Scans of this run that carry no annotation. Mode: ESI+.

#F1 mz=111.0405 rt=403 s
# Product m/z, I
97.0298, 100
88.0217, 87
99.0151, 66
93.0004, 19
83.0115, 16
100.8679, 13

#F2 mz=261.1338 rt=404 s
# Product m/z, I
261.1328, 100
131.0351, 8

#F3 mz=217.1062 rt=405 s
# Product m/z, I
217.1077, 100
176.1160, 35
95.0903, 28
168.9423, 26
176.0528, 24
187.1180, 17

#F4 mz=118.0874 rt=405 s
# Product m/z, I
118.0872, 100
100.0732, 12

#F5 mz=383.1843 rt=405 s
# Product m/z, I
383.1808, 100
198.9558, 22
277.0876, 21
381.1944, 20
243.1607, 17
251.1667, 13
359.2504, 13
344.3512, 12
381.3220, 11
125.0949, 11
381.2489, 8
381.6597, 5
379.7265, 4

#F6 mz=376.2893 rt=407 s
# Product m/z, I
376.2858, 100
329.8863, 23
332.1680, 17
342.3488, 15
303.2454, 14
257.1098, 13
263.8411, 12
198.1483, 11
272.8849, 10
374.2719, 9
176.1571, 8
314.9706, 8
201.0501, 7
250.1725, 7

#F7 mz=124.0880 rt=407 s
# Product m/z, I
124.0886, 100
124.0368, 28
124.3921, 3
124.1761, 2

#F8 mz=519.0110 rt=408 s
# Product m/z, I
507.4955, 100
517.3748, 68
498.4922, 56
166.0841, 49
117.0974, 31
299.1180, 27
306.8417, 25
459.2378, 25
305.9330, 24
508.5072, 23
254.1446, 22
153.0862, 21
308.8901, 21
377.8960, 21

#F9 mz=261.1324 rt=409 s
# Product m/z, I
261.1306, 100
148.0575, 15
238.9162, 14
156.8923, 12
201.1456, 12
243.9163, 7
254.7447, 7

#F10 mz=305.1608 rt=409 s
# Product m/z, I
305.1587, 100
171.0123, 21
266.0716, 13
111.1171, 10
287.2071, 9
201.1137, 7
175.1330, 7
303.1624, 5
141.0683, 4

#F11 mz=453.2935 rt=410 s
# Product m/z, I
453.2888, 100
144.0750, 91
451.2052, 82
255.2768, 66
180.0818, 63
351.7108, 60
433.1904, 57
432.8663, 55
133.0764, 53
405.3185, 51
153.0283, 48
366.8818, 46
435.2576, 42
199.1084, 40

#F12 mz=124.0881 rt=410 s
# Product m/z, I
124.0877, 100
124.0369, 22
123.0933, 14
124.4014, 3

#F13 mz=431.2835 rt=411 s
# Product m/z, I
431.2807, 100
233.0312, 23
143.1208, 22
280.2343, 22
356.9515, 21
185.0055, 20
223.1369, 19
329.1900, 19
411.0700, 19
145.1010, 19
415.2684, 18
371.2342, 17
177.1072, 15
429.2421, 15

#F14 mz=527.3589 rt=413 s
# Product m/z, I
527.3510, 100
507.5066, 12
311.2986, 10
525.3630, 9
327.1998, 9
486.1875, 8
133.0862, 7
397.2601, 7
524.3514, 6
483.0716, 6
338.6783, 6
389.2984, 6
421.3238, 5
327.8986, 5

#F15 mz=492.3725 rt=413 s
# Product m/z, I
492.3698, 100
244.1534, 15
226.1492, 12
207.0128, 11
274.1723, 11
175.1469, 10
185.1359, 10
198.1413, 10
380.9831, 9
244.1210, 9
312.2811, 9
443.3890, 8
437.3144, 8
197.1152, 8

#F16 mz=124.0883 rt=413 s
# Product m/z, I
124.0875, 100
123.0911, 28
124.0366, 11
124.1954, 2

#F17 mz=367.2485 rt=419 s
# Product m/z, I
367.2473, 100
339.1668, 13
342.1686, 12
317.8979, 10
336.3377, 9
360.1866, 9
169.0862, 9
270.1249, 8
202.1537, 7
323.1515, 7
319.1591, 7
365.1401, 6
365.2947, 6
315.0578, 6

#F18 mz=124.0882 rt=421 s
# Product m/z, I
124.0888, 100
97.0784, 30
106.9656, 27

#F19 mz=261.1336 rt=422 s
# Product m/z, I
261.1323, 100
258.9435, 10
95.0848, 9
258.7565, 2

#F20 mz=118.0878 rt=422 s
# Product m/z, I
118.0846, 100
100.0238, 14

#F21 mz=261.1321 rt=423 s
# Product m/z, I
261.1331, 100
183.1689, 9
202.1065, 8
133.1052, 7
184.1030, 6

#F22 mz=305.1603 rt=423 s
# Product m/z, I
305.1599, 100
303.1472, 11
184.8874, 11
303.1837, 9
266.1736, 9
284.0096, 7
216.1780, 6
284.7972, 6
286.1022, 2

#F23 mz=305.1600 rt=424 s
# Product m/z, I
305.1566, 100
291.6827, 15
233.0664, 10
176.0838, 8
240.1131, 7
290.1415, 7
243.0851, 4

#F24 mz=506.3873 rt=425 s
# Product m/z, I
506.3850, 100
258.1695, 13
334.2804, 3
184.1333, 3
335.2761, 3
288.1799, 2
465.2211, 2
259.1735, 1
198.1511, 1
228.1636, 1
172.1339, 1
166.1239, 1
241.1687, 1
504.8336, 1

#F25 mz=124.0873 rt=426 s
# Product m/z, I
124.0863, 100
97.9912, 12

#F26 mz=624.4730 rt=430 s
# Product m/z, I
624.4712, 100
281.2491, 47
622.0313, 38
607.4413, 32
219.2128, 19
133.0835, 18
586.0492, 13
608.4506, 13
311.2900, 12
196.0867, 11
579.0349, 11
504.2676, 11
557.5099, 11
89.0547, 11

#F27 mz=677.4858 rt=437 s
# Product m/z, I
677.4810, 100
417.3184, 32
125.1338, 25
467.3379, 23
331.2097, 22
340.3252, 21
577.3583, 21
314.2886, 21
419.8468, 21
552.6109, 20
456.1702, 19
675.7559, 19
307.1140, 18
307.2581, 18

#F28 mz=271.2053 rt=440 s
# Product m/z, I
271.2058, 100
230.1231, 16
135.0039, 16
251.0363, 15
220.9022, 14
236.8375, 14
170.8880, 13
215.2600, 13
111.1171, 10
266.1259, 9
252.8901, 9

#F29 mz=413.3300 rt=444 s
# Product m/z, I
413.3249, 100
141.0543, 24
368.8747, 24
239.2370, 23
312.2983, 19
211.8288, 18
206.0870, 17
395.3640, 16
149.1326, 16
230.9976, 16
361.8815, 11
378.3975, 9
302.8629, 6
186.0403, 5

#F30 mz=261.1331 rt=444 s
# Product m/z, I
261.1329, 100
228.9359, 11
171.9802, 10
213.0156, 9

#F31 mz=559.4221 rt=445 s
# Product m/z, I
559.4177, 100
117.0936, 5
556.8365, 5
556.3806, 5
557.3778, 5
537.2664, 5
249.1064, 5
557.3469, 4
133.0860, 4
181.1564, 4
232.8540, 4
368.3380, 4
309.2783, 4
341.1208, 4

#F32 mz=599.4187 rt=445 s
# Product m/z, I
599.4151, 100
438.8376, 6
499.2648, 6
405.1725, 5
508.7878, 5
407.8081, 5
439.2206, 5
133.0862, 5
590.8994, 5
234.1777, 4
439.3563, 4
285.1876, 4
483.3466, 4
147.1209, 4

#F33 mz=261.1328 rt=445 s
# Product m/z, I
261.1309, 100
124.0369, 11
259.1482, 10
158.8900, 9
238.9125, 8
174.9034, 6
250.0032, 3

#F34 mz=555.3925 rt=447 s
# Product m/z, I
555.3895, 100
120.9604, 14
402.8358, 11
446.9067, 11
376.9361, 11
163.1046, 10
407.2935, 9
551.9998, 9
342.1980, 9
117.0912, 8
470.9736, 8
518.7375, 8
253.0681, 8
348.9003, 8

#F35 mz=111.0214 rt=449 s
# Product m/z, I
97.0082, 100
79.0188, 76
98.9585, 38
109.0229, 23
87.0010, 14

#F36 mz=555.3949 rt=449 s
# Product m/z, I
555.3896, 100
275.0934, 8
548.3286, 7
450.7960, 7
309.2726, 6
448.7769, 6
248.2466, 6
538.4268, 6
484.5432, 6
442.2207, 6
552.4092, 6
370.7620, 5
446.7124, 5
127.0742, 5

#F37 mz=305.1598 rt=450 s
# Product m/z, I
305.1607, 100
223.8630, 8
250.8400, 8
234.8676, 7
199.0772, 7
303.3086, 6

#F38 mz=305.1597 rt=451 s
# Product m/z, I
305.1595, 100
245.9021, 11
249.1085, 9
303.1760, 7
303.2245, 7
211.8839, 6
266.7899, 3
228.9210, 2

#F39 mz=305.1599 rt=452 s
# Product m/z, I
305.1593, 100
89.0619, 15
260.9479, 10
245.8724, 8
266.9171, 7
263.8872, 5
243.1173, 5

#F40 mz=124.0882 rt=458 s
# Product m/z, I
124.0874, 100
83.0589, 6

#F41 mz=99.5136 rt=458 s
# Product m/z, I
99.5117, 100
97.5143, 39
91.5014, 5

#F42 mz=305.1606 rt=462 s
# Product m/z, I
305.1562, 100
180.9168, 11
262.8564, 9
253.9120, 4

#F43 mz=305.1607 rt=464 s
# Product m/z, I
305.1568, 100
194.0264, 15
293.0065, 8
283.3257, 2

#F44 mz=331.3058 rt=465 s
# Product m/z, I
313.2855, 100
258.8685, 61
317.8976, 58
162.9152, 56
113.0228, 51
313.2058, 49
290.8221, 47
127.0929, 40
252.8467, 39
329.1245, 34
129.0723, 14

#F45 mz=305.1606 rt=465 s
# Product m/z, I
305.1598, 100
287.9225, 10
282.8977, 10
263.8791, 9
232.0984, 8
220.9356, 7
281.9014, 7
286.2805, 7
258.0274, 7
289.0640, 6
264.8882, 5

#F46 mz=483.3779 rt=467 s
# Product m/z, I
481.3464, 100
349.1922, 46
421.2050, 46
190.0252, 37
300.8799, 35
311.2910, 34
383.3303, 34
287.1552, 32
265.1411, 32
97.1186, 30
446.7016, 30
228.1267, 27
463.9895, 25
459.2014, 24

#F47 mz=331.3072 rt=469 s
# Product m/z, I
272.8445, 100
313.2977, 99
314.8195, 76
95.0885, 64
155.1263, 61
117.0697, 60
295.2820, 58
271.2537, 45
313.2031, 45
329.1860, 40
312.2925, 37
323.8826, 29

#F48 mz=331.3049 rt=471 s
# Product m/z, I
201.8716, 100
308.9030, 100
264.8311, 95
81.0159, 90
313.2879, 88
271.8566, 84
293.2697, 83
293.8339, 83
311.8698, 81
315.2810, 81
253.2818, 75
251.2354, 67
294.8011, 59
212.8478, 48

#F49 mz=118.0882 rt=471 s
# Product m/z, I
118.0874, 100
99.0107, 13
107.1090, 2

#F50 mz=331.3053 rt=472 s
# Product m/z, I
331.3007, 100
283.1473, 16
253.8541, 15
121.0692, 14
293.2599, 12
162.9272, 12
327.8194, 12
125.0621, 12
107.0483, 11
162.9079, 9
310.8485, 8

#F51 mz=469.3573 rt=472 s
# Product m/z, I
287.2699, 100
226.2170, 98
232.1852, 74
451.4256, 74
284.8101, 65
227.2204, 59
254.2469, 59
174.1315, 54
407.3286, 54
194.9484, 51
441.7896, 50
461.6715, 50
234.1995, 46
269.2338, 44

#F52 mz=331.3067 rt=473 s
# Product m/z, I
131.0908, 100
313.2900, 65
162.9079, 62
79.0214, 55
259.0810, 41
289.1610, 38
158.9649, 36
147.0752, 14

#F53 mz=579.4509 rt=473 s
# Product m/z, I
311.2958, 100
312.2978, 64
579.4528, 18
461.3028, 17
133.0953, 16
475.3878, 16
478.9356, 14
529.6125, 13
190.1153, 11
430.3766, 11
429.3143, 10
309.2733, 10
377.2181, 10
145.0843, 10

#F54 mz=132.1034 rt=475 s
# Product m/z, I
109.0177, 100
132.0999, 97
116.9867, 81
76.9375, 74
86.0957, 74
115.9622, 55
119.9677, 42

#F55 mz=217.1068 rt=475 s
# Product m/z, I
217.1083, 100
175.0525, 20
151.3378, 5

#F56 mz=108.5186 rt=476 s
# Product m/z, I
108.5155, 100

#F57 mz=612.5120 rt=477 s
# Product m/z, I
127.1521, 100
595.4833, 76
610.4707, 71
610.6055, 71
184.0800, 68
264.2420, 63
369.1544, 55
155.1037, 53
540.4729, 39
342.2433, 38
244.1030, 31
403.2220, 28
526.8989, 28
551.7234, 16

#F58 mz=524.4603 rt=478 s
# Product m/z, I
507.4288, 100
524.4553, 62
522.5993, 56
508.4286, 31
327.2254, 28
292.2959, 26
507.5236, 24
521.4574, 21
362.7695, 21
209.1098, 19
509.4440, 19
283.1701, 19
269.8701, 18
288.9522, 17

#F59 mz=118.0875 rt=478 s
# Product m/z, I
118.0851, 100
117.9595, 13

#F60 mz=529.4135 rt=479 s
# Product m/z, I
527.3881, 100
280.1877, 36
519.5128, 36
164.9199, 32
526.3763, 30
90.9785, 28
85.1002, 27
460.2596, 23
446.7071, 22
425.8423, 15
468.9728, 13
315.2294, 13
487.2206, 13
523.6830, 11

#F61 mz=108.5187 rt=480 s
# Product m/z, I
98.0148, 100
88.0255, 77

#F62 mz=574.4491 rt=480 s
# Product m/z, I
574.4490, 100
571.4066, 30
572.4087, 28
258.1654, 25
184.1306, 17
191.1075, 15
308.8578, 15
220.8403, 14
299.2544, 13
326.2715, 13
485.0819, 13
429.7901, 12
436.9901, 12
402.3412, 11

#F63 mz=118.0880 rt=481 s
# Product m/z, I
118.0872, 100
100.9580, 25

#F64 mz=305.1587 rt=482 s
# Product m/z, I
305.1569, 100
281.9084, 12
287.8238, 11
242.8448, 10
218.0823, 9
238.9021, 7
262.8938, 2
262.9382, 1

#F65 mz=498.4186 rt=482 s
# Product m/z, I
498.4137, 100
258.1666, 15
89.0599, 14
209.1178, 14
243.0060, 10
226.9794, 9
454.8343, 8
116.1020, 8
380.7638, 8
480.3612, 8
166.1210, 7
299.2631, 7
361.0603, 7
348.2047, 7

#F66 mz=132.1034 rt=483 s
# Product m/z, I
111.0223, 100
115.9652, 45
117.9584, 33
86.0999, 26
126.9657, 16
101.0074, 13
112.0105, 5

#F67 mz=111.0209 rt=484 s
# Product m/z, I
100.0099, 100
109.0226, 97
101.0492, 61
86.9425, 58
97.0058, 41
101.0007, 32

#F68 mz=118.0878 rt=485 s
# Product m/z, I
118.0850, 100
117.9618, 27

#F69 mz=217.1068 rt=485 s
# Product m/z, I
200.9295, 100
170.1264, 90
159.0640, 81
175.9603, 52
161.0633, 21

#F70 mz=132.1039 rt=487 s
# Product m/z, I
132.1014, 100
115.9627, 71
117.9588, 53
98.9607, 30
101.0147, 25
116.9764, 8

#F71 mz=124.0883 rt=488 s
# Product m/z, I
124.0862, 100
120.0625, 1

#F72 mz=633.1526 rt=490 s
# Product m/z, I
633.1583, 100
89.0616, 32
218.9374, 24
444.7734, 23
117.0924, 22
619.4948, 21
406.2898, 21
296.8750, 20
303.2514, 20
283.1490, 19
447.1235, 19
147.1003, 18
349.2544, 17
567.4127, 17

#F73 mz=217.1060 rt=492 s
# Product m/z, I
217.1046, 100
80.9442, 15
204.1335, 10
176.9563, 8
133.9616, 3

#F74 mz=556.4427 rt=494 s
# Product m/z, I
556.4375, 100
308.2209, 8
137.1312, 7
226.9599, 6
166.0950, 5
324.8291, 5
93.0688, 5
234.1894, 5
174.0286, 5
551.1793, 5
492.2408, 5
515.2148, 5
554.5558, 5
554.4202, 4

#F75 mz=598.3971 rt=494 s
# Product m/z, I
598.3943, 100
596.4402, 11
388.3144, 9
493.2788, 8
173.0854, 7
163.1569, 7
134.0981, 7
530.3539, 7
595.9539, 6
174.1223, 5
596.5974, 5
362.7896, 5
544.9244, 5
279.7239, 4

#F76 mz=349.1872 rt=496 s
# Product m/z, I
331.3066, 100
333.3089, 63
332.3055, 58
101.0631, 49
183.1330, 45
113.1080, 44
182.8730, 38
234.8664, 35
313.2277, 28
303.8270, 9

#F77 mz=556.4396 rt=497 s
# Product m/z, I
556.4366, 100
308.2199, 13
334.2746, 10
554.8735, 5
554.3777, 4
309.2265, 4
338.2315, 3
133.0993, 3
143.0904, 3
278.2062, 2
236.2022, 2
335.2772, 2
364.2576, 2
263.2513, 2

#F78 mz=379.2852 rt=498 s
# Product m/z, I
379.2816, 100
116.9717, 25
289.1751, 23
340.8089, 21
353.8347, 20
109.0999, 20
246.1084, 18
313.8702, 18

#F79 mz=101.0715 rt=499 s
# Product m/z, I
101.0721, 100
101.2469, 5
100.0499, 4

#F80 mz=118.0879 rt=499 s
# Product m/z, I
118.0874, 100
109.0037, 3

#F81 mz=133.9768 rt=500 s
# Product m/z, I
115.9632, 100
119.9587, 17

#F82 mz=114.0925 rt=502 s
# Product m/z, I
114.0906, 100
113.0694, 27
113.0337, 24

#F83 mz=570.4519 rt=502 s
# Product m/z, I
570.4500, 100
378.2638, 20
145.1045, 18
337.2896, 18
539.5015, 17
208.9071, 17
539.0796, 17
402.3463, 14
536.9879, 14
255.1833, 13
291.2249, 13
457.7591, 12
322.2452, 12
171.1498, 12

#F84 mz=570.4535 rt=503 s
# Product m/z, I
570.4491, 100
147.0706, 24
360.8607, 24
286.7924, 22
161.1307, 20
399.2688, 19
537.0007, 19
255.1790, 18
367.2628, 15
548.9655, 14
180.1379, 14
241.8667, 12
254.1714, 12
300.8933, 11

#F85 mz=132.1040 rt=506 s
# Product m/z, I
132.1016, 100
86.0928, 30
97.0095, 21
115.9642, 21
116.9701, 18
98.9564, 8
100.1043, 8
87.0362, 5

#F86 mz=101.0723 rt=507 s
# Product m/z, I
101.0715, 100
97.0321, 11
82.9376, 8

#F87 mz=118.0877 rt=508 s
# Product m/z, I
118.0861, 100
118.1143, 17
118.1441, 3

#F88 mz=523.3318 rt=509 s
# Product m/z, I
441.3518, 100
523.3315, 84
190.9042, 34
442.3576, 24
344.8185, 16
80.9533, 15
490.0420, 14
443.3769, 14
455.2251, 13
290.8168, 12
270.2723, 12
377.2347, 12
441.3050, 10
378.9872, 9

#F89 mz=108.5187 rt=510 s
# Product m/z, I
99.5114, 100

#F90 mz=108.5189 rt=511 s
# Product m/z, I
108.0852, 100

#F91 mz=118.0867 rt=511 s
# Product m/z, I
118.0867, 100
97.5140, 27

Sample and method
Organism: Homo sapiens
Instrument: maXis
Preparation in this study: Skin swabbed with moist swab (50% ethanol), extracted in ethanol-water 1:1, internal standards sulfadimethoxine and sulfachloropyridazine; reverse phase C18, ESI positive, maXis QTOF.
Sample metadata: clinical group: healthy; extract: ethanol-water 1:1; method: C18 reverse phase, ESI positive, maXis; material: facial skin swab
Dataset: Shiseido skin samples
Accession: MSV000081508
